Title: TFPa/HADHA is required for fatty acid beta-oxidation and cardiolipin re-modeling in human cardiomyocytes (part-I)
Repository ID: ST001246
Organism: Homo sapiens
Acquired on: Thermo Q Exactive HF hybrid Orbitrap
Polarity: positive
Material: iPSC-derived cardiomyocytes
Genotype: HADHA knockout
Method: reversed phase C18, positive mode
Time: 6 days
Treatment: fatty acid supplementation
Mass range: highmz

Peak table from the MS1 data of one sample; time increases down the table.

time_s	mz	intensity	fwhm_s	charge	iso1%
261	1369.278	6.8e4	3	-	-
261	1822.533	6.0e4	2	2	118
261	1619.052	5.8e4	2	1	119
261	1291.765	5.1e4	2	1	56
261	1379.771	5.1e4	2	2	109
261	1775.004	5.1e4	2	1	102
261	1779.551	4.8e4	3	1	74
261	1534.082	4.7e4	3	-	-
261	1323.760	4.6e4	4	2	103
261	1753.526	4.4e4	4	1	73
261	1772.540	4.1e4	3	1	101
261	1347.279	4.0e4	3	2	88
261	1734.528	3.9e4	2	-	-
261	1769.540	3.8e4	3	1	67
261	1269.771	3.8e4	3	1	70
261	1292.270	3.8e4	2	-	-
261	1615.081	4.3e5	2	1	98
261	1706.074	3.2e5	3	1	103
261	1684.091	1.4e5	3	1	111
261	1484.069	1.2e5	3	1	88
261	1669.052	1.2e5	3	1	136
261	1503.064	1.0e5	2	1	106
261	1818.081	7.5e4	3	-	-
261	1665.101	7.3e4	4	1	141
261	1753.045	6.8e4	3	-	-
261	1525.043	6.6e4	2	1	92
261	1419.087	6.1e4	2	1	78
261	1565.061	5.7e4	2	1	94
261	1777.036	5.4e4	3	-	-
261	1587.041	5.4e4	3	1	97
261	1736.543	5.3e4	2	1	127
261	1723.534	4.3e4	4	2	119
261	1806.007	4.1e4	6	-	-
261	1637.063	4.2e5	3	1	100
261	1529.079	3.8e5	2	1	92
261	1551.061	2.1e5	3	-	-
261	1434.055	1.9e5	2	1	81
261	1553.074	1.8e5	3	1	83
261	1728.056	1.3e5	4	-	-
261	1294.780	1.3e5	3	-	-
